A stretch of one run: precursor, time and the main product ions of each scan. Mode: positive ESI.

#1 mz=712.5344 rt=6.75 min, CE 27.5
#M/Z,height [%]
50.968,7
91.952,33
184.075,21
218.243,9
499.826,9
712.538,100

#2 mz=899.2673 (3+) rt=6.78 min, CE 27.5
#M/Z,height [%]
256.742,7
266.871,7
273.603,7
309.280,100
310.284,19
812.427,15
1068.777,10
2595.718,13

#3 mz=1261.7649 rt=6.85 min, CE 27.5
#M/Z,height [%]
91.951,77
126.056,31
138.056,31
144.066,46
186.077,100
204.088,90
239.777,20
327.835,21
366.140,38
487.553,24

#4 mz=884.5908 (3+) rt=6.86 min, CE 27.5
#M/Z,height [%]
266.412,10
300.238,11
300.851,11
309.280,100
310.284,23
661.797,13
1698.114,16
1803.529,18
2135.790,21
2485.644,22

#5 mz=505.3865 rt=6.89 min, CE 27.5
#M/Z,height [%]
91.949,52
91.954,50
100.859,27
126.972,22
161.998,23
505.387,100

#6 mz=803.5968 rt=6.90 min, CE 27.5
#M/Z,height [%]
86.097,8
91.948,5
91.954,8
143.132,3
184.074,100
185.077,11

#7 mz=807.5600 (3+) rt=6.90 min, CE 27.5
#M/Z,height [%]
184.074,100
185.077,19
186.078,8
267.050,6
309.280,39
310.284,12
458.961,6
613.919,7
638.460,16
1265.785,8

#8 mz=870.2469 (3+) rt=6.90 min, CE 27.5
#M/Z,height [%]
184.073,18
309.280,100
310.283,19
618.463,31
619.464,37
743.461,21
802.540,25
850.363,19
1800.692,19
2333.823,24

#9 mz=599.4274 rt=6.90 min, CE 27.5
#M/Z,height [%]
91.950,76
91.956,33
599.426,100

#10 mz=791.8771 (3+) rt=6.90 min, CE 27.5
#M/Z,height [%]
177.113,8
184.074,18
283.178,8
309.279,100
310.283,15
386.482,7
618.903,7
765.507,7
937.085,7
1709.076,9

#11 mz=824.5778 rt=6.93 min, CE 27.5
#M/Z,height [%]
86.097,8
91.953,10
146.983,5
184.074,100
185.078,4
641.515,14

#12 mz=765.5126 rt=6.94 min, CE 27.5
#M/Z,height [%]
70.939,3
86.097,29
91.953,5
146.982,18
514.462,100
638.455,62
697.531,12

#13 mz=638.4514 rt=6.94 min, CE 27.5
#M/Z,height [%]
91.954,14
144.904,4
146.982,30
222.248,4
272.833,4
508.815,5
514.461,100
626.634,5
638.453,13

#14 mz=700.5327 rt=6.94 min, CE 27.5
#M/Z,height [%]
86.097,27
91.952,4
95.086,3
146.982,100
211.206,5
413.208,4
495.443,24
516.463,5
517.417,26
641.409,7

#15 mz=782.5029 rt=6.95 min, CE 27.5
#M/Z,height [%]
86.097,8
91.949,11
91.955,6
146.983,5
184.074,100
185.078,14
186.079,12
514.462,26
638.453,19
697.518,7

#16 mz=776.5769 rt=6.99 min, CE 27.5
#M/Z,height [%]
86.096,18
91.953,7
132.156,3
146.982,29
184.074,100
185.077,6
240.730,3
295.295,3
571.475,8
593.456,24

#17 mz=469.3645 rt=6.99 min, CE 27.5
#M/Z,height [%]
91.952,51
99.984,11
284.051,14
284.132,12
325.854,13
469.366,100

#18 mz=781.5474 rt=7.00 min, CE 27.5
#M/Z,height [%]
86.097,5
91.953,3
184.074,100
185.077,21
186.079,10

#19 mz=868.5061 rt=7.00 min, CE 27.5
#M/Z,height [%]
86.097,30
91.951,35
117.046,7
119.982,7
146.982,51
425.091,8
595.476,12
617.455,100
741.442,25
810.530,13

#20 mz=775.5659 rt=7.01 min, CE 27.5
#M/Z,height [%]
86.097,5
91.951,8
184.074,100
185.077,14

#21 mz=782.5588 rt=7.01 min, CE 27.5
#M/Z,height [%]
86.097,9
91.950,11
146.983,9
184.074,100
185.077,16
186.079,8
514.463,8
517.423,4
613.942,4
638.454,5

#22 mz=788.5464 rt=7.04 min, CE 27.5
#M/Z,height [%]
91.952,6
148.004,100
184.074,11
395.257,5
484.251,4
502.261,18
520.271,4

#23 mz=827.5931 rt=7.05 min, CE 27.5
#M/Z,height [%]
86.097,47
87.100,6
91.951,12
146.982,97
147.986,6
184.074,34
622.490,12
643.472,15
644.473,100
768.467,8

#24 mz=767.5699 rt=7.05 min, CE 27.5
#M/Z,height [%]
86.097,16
91.954,34
146.982,14
164.951,12
166.152,10
174.073,12
184.074,100
185.079,18
214.202,12
546.633,14

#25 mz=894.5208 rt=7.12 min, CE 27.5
#M/Z,height [%]
86.097,40
91.949,13
91.955,13
146.982,52
500.276,9
517.916,9
621.488,12
643.473,100
767.466,41
826.534,10

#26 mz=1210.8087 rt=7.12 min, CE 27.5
#M/Z,height [%]
91.954,18
254.973,7
259.170,100
970.760,8

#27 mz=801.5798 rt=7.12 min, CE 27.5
#M/Z,height [%]
72.943,3
86.097,18
91.948,6
91.954,11
146.982,29
184.074,100
185.078,14
431.200,5
510.477,4
618.459,41

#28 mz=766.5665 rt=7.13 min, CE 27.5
#M/Z,height [%]
86.097,4
91.948,8
91.954,14
184.074,100
305.372,6
308.295,8
353.904,5
358.706,4
515.462,10
675.028,5

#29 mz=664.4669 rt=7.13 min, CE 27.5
#M/Z,height [%]
71.017,12
88.015,15
91.948,27
91.954,35
146.983,32
380.303,14
484.176,15
540.477,100
664.459,29

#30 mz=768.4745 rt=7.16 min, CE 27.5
#M/Z,height [%]
86.097,30
91.950,10
146.982,100
184.074,11
385.173,4
495.443,29
517.426,54
604.456,4
641.418,35
700.492,26

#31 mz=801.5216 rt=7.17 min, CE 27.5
#M/Z,height [%]
86.097,15
91.947,6
91.954,24
146.982,25
184.074,100
185.077,10
241.831,5
478.205,5
618.463,29
659.381,4

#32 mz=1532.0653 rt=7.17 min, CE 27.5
#M/Z,height [%]
146.983,22
176.052,15
184.073,100
184.193,13
195.460,13
209.859,13
301.261,13
1203.461,15
1263.945,17
1376.977,19

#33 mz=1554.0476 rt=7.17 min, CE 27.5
#M/Z,height [%]
146.982,42
181.064,28
303.365,32
325.020,32
413.100,35
413.158,33
517.427,62
693.487,100
808.258,41
1354.556,54

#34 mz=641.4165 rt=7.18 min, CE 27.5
#M/Z,height [%]
65.068,17
91.949,59
91.955,32
146.982,100
229.066,25
517.420,27

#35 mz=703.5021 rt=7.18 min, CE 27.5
#M/Z,height [%]
86.097,4
184.074,100
185.077,28
186.078,12

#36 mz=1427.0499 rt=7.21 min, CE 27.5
#M/Z,height [%]
146.982,37
258.970,9
521.455,10
540.476,100
543.440,19
664.472,50
667.431,16
723.539,27
726.501,25
1097.017,9

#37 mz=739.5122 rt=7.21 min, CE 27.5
#M/Z,height [%]
86.097,46
91.952,61
162.956,100
184.075,45
309.280,26
326.948,18
388.056,15

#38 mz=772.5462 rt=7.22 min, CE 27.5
#M/Z,height [%]
86.097,5
91.950,13
142.019,3
184.074,100
405.979,4
695.382,4

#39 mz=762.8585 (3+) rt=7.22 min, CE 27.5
#M/Z,height [%]
184.074,30
287.189,9
309.280,100
310.283,24
457.022,10
621.605,8
998.787,12
1281.717,13
1888.999,12
1917.358,11

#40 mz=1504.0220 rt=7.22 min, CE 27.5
#M/Z,height [%]
143.046,42
146.983,100
282.955,45
411.775,45
419.984,48
540.476,53
643.469,57
664.462,69
1019.512,49
1487.577,48

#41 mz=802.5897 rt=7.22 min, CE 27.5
#M/Z,height [%]
86.097,24
91.951,10
146.982,52
184.074,100
185.077,7
186.078,4
597.491,6
619.470,42
743.461,5

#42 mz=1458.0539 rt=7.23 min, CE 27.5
#M/Z,height [%]
101.023,5
146.983,6
184.074,100
224.924,5
300.983,6
334.343,5
418.370,6
420.463,5
778.511,6
1401.975,7

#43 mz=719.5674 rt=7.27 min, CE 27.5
#M/Z,height [%]
86.097,4
89.060,4
91.952,7
184.074,100
309.280,4

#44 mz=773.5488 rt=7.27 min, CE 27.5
#M/Z,height [%]
91.953,17
104.107,4
114.862,4
184.074,100
185.078,16
445.207,5
561.243,5

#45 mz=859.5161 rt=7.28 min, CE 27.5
#M/Z,height [%]
86.097,15
91.953,100
146.982,18
184.074,22
254.742,17
540.475,41
612.650,17
664.470,33
729.795,17
786.776,19

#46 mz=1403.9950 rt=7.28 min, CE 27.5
#M/Z,height [%]
105.845,28
146.983,100
154.810,30
312.765,31
344.307,29
543.440,40
590.724,36

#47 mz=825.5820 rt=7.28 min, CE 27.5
#M/Z,height [%]
91.950,27
184.074,100
185.078,11
213.262,7
254.907,10
731.201,9

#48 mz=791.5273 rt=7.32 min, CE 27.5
#M/Z,height [%]
86.097,26
91.948,29
91.955,30
146.982,15
325.202,9
518.492,8
540.477,100
579.241,8
664.467,60
723.539,12

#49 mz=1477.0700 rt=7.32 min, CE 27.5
#M/Z,height [%]
146.983,30
175.851,18
378.174,17
540.477,100
593.451,47
594.753,19
664.466,63
717.449,32
836.573,18
1157.686,17

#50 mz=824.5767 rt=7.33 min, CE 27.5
#M/Z,height [%]
86.097,11
91.950,14
184.074,100
261.134,5
641.508,13
661.861,5
681.631,6
703.169,5
817.429,5

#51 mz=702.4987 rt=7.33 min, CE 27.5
#M/Z,height [%]
86.097,4
184.074,100
185.078,15

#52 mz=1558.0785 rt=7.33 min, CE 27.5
#M/Z,height [%]
129.862,9
142.953,10
146.983,12
184.074,100
265.176,13
593.462,15
610.591,15
1515.508,16

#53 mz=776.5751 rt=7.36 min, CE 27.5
#M/Z,height [%]
65.939,5
86.097,46
91.952,8
146.982,90
184.074,16
285.243,14
489.240,6
571.476,11
593.456,100
717.448,11

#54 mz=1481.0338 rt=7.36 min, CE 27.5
#M/Z,height [%]
146.983,100
184.073,72
323.083,26
352.850,26
438.431,31
546.596,28
593.452,41

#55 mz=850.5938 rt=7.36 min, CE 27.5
#M/Z,height [%]
86.097,8
89.060,4
91.890,4
91.952,14
125.071,4
146.982,4
184.074,100
297.696,5
332.733,4
815.591,4

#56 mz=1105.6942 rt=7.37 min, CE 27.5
#M/Z,height [%]
91.953,40
117.150,5
122.856,6
141.944,6
229.290,5
249.139,6
824.689,8
902.611,13
1105.698,100

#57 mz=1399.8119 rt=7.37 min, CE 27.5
#M/Z,height [%]
126.055,39
141.179,24
186.077,39
204.088,100
575.268,31
724.241,32
1247.790,34

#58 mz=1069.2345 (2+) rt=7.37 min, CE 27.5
#M/Z,height [%]
178.597,8
184.075,9
203.180,7
207.367,7
309.279,100
310.284,16
434.247,10
525.255,10
1859.659,18
1908.211,13

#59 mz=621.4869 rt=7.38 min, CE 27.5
#M/Z,height [%]
55.068,30
91.949,100
165.944,42
243.135,40
334.727,41
353.026,37
357.077,39
580.354,37

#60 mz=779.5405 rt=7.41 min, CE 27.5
#M/Z,height [%]
86.097,6
91.954,5
146.982,5
184.074,100
185.078,9
596.467,4

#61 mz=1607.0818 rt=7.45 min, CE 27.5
#M/Z,height [%]
119.114,17
127.151,22
146.982,100
593.458,88
619.477,51
669.490,91
670.487,35
741.377,38
802.538,36

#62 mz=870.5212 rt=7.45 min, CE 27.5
#M/Z,height [%]
86.097,31
89.060,3
91.950,9
146.982,45
309.279,4
311.259,6
597.491,12
619.473,100
743.465,24
802.538,18

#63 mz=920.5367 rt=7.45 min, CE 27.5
#M/Z,height [%]
86.097,22
91.947,4
91.953,11
146.982,43
538.875,3
647.501,9
669.489,100
793.479,16
852.548,11

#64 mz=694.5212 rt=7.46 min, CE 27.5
#M/Z,height [%]
81.085,10
91.949,28
106.110,9
146.983,28
148.988,9
184.074,11
214.205,10
694.528,100

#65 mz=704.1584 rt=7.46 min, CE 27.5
#M/Z,height [%]
86.097,3
184.074,100

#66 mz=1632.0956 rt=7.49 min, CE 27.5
#M/Z,height [%]
146.982,43
315.189,15
353.171,14
619.471,91
669.488,100
743.460,29
793.482,35
828.832,19
852.556,26
1213.063,23

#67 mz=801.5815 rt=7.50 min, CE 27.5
#M/Z,height [%]
86.097,5
91.949,5
91.954,3
184.074,100
185.077,15
412.384,3

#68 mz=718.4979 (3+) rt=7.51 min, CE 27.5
#M/Z,height [%]
167.402,12
170.823,11
184.074,24
206.599,14
281.739,14
309.279,100
389.005,17
522.910,20
648.199,17
1531.256,24

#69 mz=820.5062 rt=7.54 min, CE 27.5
#M/Z,height [%]
86.097,36
146.982,100
184.074,4
465.237,4
547.473,23
569.456,82
637.482,8
693.449,39
752.524,24
761.470,5

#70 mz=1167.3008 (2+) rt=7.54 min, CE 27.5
#M/Z,height [%]
547.472,30
569.458,100
570.462,35
619.470,61
620.476,31
669.482,76
693.447,64
743.467,30
752.526,50
852.560,31

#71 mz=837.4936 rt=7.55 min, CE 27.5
#M/Z,height [%]
62.040,11
86.097,41
91.952,61
146.982,96
467.247,19
547.477,17
569.455,100
693.451,41
752.526,32

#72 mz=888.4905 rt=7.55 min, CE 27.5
#M/Z,height [%]
86.097,31
91.949,30
146.982,100
494.872,12
547.475,30
550.669,11
569.457,81
620.475,13
693.445,32
752.517,36

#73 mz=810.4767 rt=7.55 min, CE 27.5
#M/Z,height [%]
86.097,19
91.952,20
146.982,55
184.074,100
185.077,10
459.700,6
547.473,11
569.455,53
693.444,22
752.516,13

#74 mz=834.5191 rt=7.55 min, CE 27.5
#M/Z,height [%]
86.097,16
91.948,10
91.954,10
146.982,27
184.074,100
185.077,27
186.079,22
547.478,9
569.461,23
693.448,9

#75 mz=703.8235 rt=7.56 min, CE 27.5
#M/Z,height [%]
86.097,4
89.060,5
91.951,11
184.074,100
185.078,20
186.079,8
309.281,7

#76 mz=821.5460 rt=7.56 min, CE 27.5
#M/Z,height [%]
86.097,34
87.100,4
91.952,13
146.982,100
548.478,25
569.454,9
570.459,73
638.485,10
694.453,28
753.531,22

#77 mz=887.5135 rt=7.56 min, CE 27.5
#M/Z,height [%]
91.950,100
91.955,37
146.983,27
249.801,22
516.865,24
619.467,66
644.431,29
740.957,30

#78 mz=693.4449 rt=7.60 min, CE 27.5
#M/Z,height [%]
91.953,41
146.982,69
184.074,100
185.077,18
186.079,9
249.261,9
353.998,9
437.450,9
486.988,9
569.456,20

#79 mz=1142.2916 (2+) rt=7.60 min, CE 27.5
#M/Z,height [%]
569.458,81
598.730,26
619.474,100
693.450,89
743.459,38
752.523,71
753.525,35
912.155,34
1292.260,33
1293.865,34

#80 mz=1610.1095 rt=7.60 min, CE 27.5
#M/Z,height [%]
128.858,9
146.982,36
184.074,100
227.437,14
239.819,13
241.343,13
316.749,14
395.807,17
620.065,18
1255.466,21

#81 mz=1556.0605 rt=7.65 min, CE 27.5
#M/Z,height [%]
146.982,100
528.484,67
569.463,71
595.475,85
617.734,65
643.481,79
752.521,68
892.701,67
975.965,59
1245.231,59

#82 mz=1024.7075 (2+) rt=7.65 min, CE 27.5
#M/Z,height [%]
159.796,6
170.567,6
260.590,7
302.401,8
309.280,100
310.283,16
329.456,7
405.982,8
643.390,9
968.066,11

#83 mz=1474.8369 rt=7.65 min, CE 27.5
#M/Z,height [%]
144.067,38
184.074,40
186.077,49
204.088,100
220.795,36
250.909,30
264.270,82
574.137,41

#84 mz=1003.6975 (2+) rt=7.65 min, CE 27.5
#M/Z,height [%]
168.047,6
202.579,6
218.162,6
245.791,6
277.621,6
309.280,100
310.283,31
685.695,8
752.181,9
1381.204,9

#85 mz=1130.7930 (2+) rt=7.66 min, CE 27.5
#M/Z,height [%]
197.240,31
279.569,37
292.704,30
553.181,38
569.458,71
595.473,53
693.448,100
752.519,72
1018.215,41
1499.951,43

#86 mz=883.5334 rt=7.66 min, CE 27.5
#M/Z,height [%]
86.097,15
91.953,22
133.087,11
184.074,100
185.078,38
186.079,14
200.951,10
313.275,13
613.485,10
684.791,11

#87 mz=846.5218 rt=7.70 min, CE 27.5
#M/Z,height [%]
86.097,42
91.949,9
91.955,4
146.982,100
184.074,4
465.240,5
573.490,25
595.472,89
719.465,35
778.545,21

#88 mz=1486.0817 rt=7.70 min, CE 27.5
#M/Z,height [%]
184.074,100

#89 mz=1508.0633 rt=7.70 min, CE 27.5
#M/Z,height [%]
146.982,100
569.453,55
573.486,13
595.471,65
645.483,16
693.443,35
719.458,43
752.515,22
778.533,30
1407.620,14

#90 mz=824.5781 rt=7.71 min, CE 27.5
#M/Z,height [%]
86.097,4
91.949,5
91.955,3
184.074,100

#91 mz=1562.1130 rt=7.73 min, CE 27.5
#M/Z,height [%]
184.074,100
645.487,4

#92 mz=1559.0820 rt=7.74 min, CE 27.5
#M/Z,height [%]
146.982,100
569.461,49
570.460,26
595.473,38
620.476,32
645.485,86
646.494,59
693.446,23
719.471,30
829.561,24

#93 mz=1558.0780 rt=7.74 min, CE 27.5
#M/Z,height [%]
146.983,54
569.458,40
595.473,39
619.475,45
645.486,100
693.451,27
752.524,31
769.486,34
778.540,22
828.557,27

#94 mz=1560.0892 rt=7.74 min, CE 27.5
#M/Z,height [%]
146.982,52
184.074,100
595.477,22
620.474,11
645.489,43
646.497,31
769.484,12
770.485,10
778.542,11
829.556,15

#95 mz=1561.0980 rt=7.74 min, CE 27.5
#M/Z,height [%]
146.982,15
184.074,100
430.113,6
595.472,11
645.487,13
646.490,11
647.496,6
678.463,7
769.497,8
788.352,7

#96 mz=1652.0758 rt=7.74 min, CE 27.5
#M/Z,height [%]
146.982,41
480.917,15
528.476,16
595.476,57
645.489,100
719.463,28
769.482,22
778.544,27
828.554,50
1499.399,19

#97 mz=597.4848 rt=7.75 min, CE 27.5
#M/Z,height [%]
67.054,61
69.070,42
81.070,52
83.086,42
91.055,64
91.949,100
93.070,44
95.086,65
105.070,50
311.260,85

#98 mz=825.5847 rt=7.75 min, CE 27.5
#M/Z,height [%]
63.908,4
86.097,12
91.952,23
184.074,100
185.078,12
201.904,5
263.749,6
512.553,5
642.526,23
774.033,5

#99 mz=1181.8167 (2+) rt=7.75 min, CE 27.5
#M/Z,height [%]
573.492,27
595.473,100
596.478,39
645.487,89
646.496,31
719.465,74
720.471,24
769.481,26
778.538,81
828.553,40

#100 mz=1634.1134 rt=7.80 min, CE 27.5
#M/Z,height [%]
146.982,34
198.090,7
337.275,7
623.509,6
645.489,100
646.490,55
769.480,27
770.476,19
828.557,18
829.563,15

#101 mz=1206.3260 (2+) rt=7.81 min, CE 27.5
#M/Z,height [%]
595.473,28
596.478,13
645.488,100
646.492,30
719.464,15
769.483,42
770.487,17
778.539,22
779.534,13
828.555,42

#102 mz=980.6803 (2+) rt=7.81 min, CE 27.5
#M/Z,height [%]
135.741,4
282.069,4
304.827,5
309.280,100
310.284,11
336.971,4
948.813,6
1020.768,7

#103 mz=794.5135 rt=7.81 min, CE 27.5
#M/Z,height [%]
86.097,13
91.951,21
162.956,18
184.074,100
185.078,17
186.079,3
410.833,3
573.487,3

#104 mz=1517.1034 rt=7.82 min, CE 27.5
#M/Z,height [%]
146.982,53
240.847,41
257.682,38
268.232,36
384.879,36
528.474,100
645.487,78
652.461,70
791.966,43
1029.037,40

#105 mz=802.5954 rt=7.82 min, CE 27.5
#M/Z,height [%]
86.097,44
91.950,4
95.086,4
146.982,91
184.074,40
313.274,7
487.224,4
597.491,10
619.472,100
743.464,11

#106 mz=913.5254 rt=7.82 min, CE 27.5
#M/Z,height [%]
86.097,29
91.950,49
110.948,14
146.982,47
166.809,16
226.277,14
425.074,15
645.487,100
741.498,17
769.487,25

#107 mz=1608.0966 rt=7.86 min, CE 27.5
#M/Z,height [%]
140.983,9
146.982,50
254.821,12
346.331,15
619.470,100
645.486,98
769.484,28
802.533,18
828.548,22
1066.081,17

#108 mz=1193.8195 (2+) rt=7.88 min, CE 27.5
#M/Z,height [%]
306.649,32
585.054,36
595.477,36
619.476,61
620.485,38
645.495,100
646.499,39
719.461,43
802.535,61
828.555,51

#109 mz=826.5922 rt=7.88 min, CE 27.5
#M/Z,height [%]
86.097,14
91.948,6
91.954,10
112.054,3
146.982,17
170.034,3
184.074,100
296.769,3
643.467,19

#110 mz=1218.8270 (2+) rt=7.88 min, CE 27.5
#M/Z,height [%]
317.366,35
365.883,35
431.667,36
541.793,40
551.193,40
572.856,45
619.474,100
645.488,94
769.486,81
828.553,68

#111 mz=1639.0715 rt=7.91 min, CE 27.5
#M/Z,height [%]
146.982,14
151.463,3
184.074,100
276.346,3
383.719,4
548.191,4
595.475,9
596.473,9

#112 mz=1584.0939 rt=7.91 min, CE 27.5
#M/Z,height [%]
146.982,60
184.074,41
198.090,24
595.475,67
619.475,56
621.491,39
645.487,100
719.467,27
769.487,29
828.565,26

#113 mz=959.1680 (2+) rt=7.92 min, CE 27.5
#M/Z,height [%]
133.086,8
177.112,5
309.280,100
310.283,23
399.685,6
515.772,7
1001.781,7
1153.346,7
1641.750,8
1684.914,8

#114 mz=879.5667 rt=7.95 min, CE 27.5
#M/Z,height [%]
86.097,25
91.948,29
146.982,82
204.780,16
257.832,16
283.266,19
300.266,17
333.764,18
696.507,100

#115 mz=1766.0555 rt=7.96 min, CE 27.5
#M/Z,height [%]
150.082,9
162.517,7
262.992,10
283.020,100
583.123,14
647.500,20
653.729,13
881.514,14

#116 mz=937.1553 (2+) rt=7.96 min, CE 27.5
#M/Z,height [%]
133.086,12
218.657,4
309.280,100
310.284,24
313.240,6
315.496,6
323.723,5
351.799,7
946.291,8
1596.131,9

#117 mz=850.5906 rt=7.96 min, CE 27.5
#M/Z,height [%]
69.957,4
86.097,7
91.949,15
91.955,11
184.074,100
415.052,6

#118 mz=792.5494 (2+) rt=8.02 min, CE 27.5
#M/Z,height [%]
146.982,3
184.074,100
185.077,6
609.478,14
733.473,5
792.559,4

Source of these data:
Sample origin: Mus musculus
Instrument: Thermo Q Exactive Orbitrap
Sample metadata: material: blood plasma; medium: linoleic acid-enriched diet; treatment: dimethyl fumarate; diet: LA; chromatography: Reversed phase; Thermo Acclaim C30 (150 x 2.1mm,3um)
Title: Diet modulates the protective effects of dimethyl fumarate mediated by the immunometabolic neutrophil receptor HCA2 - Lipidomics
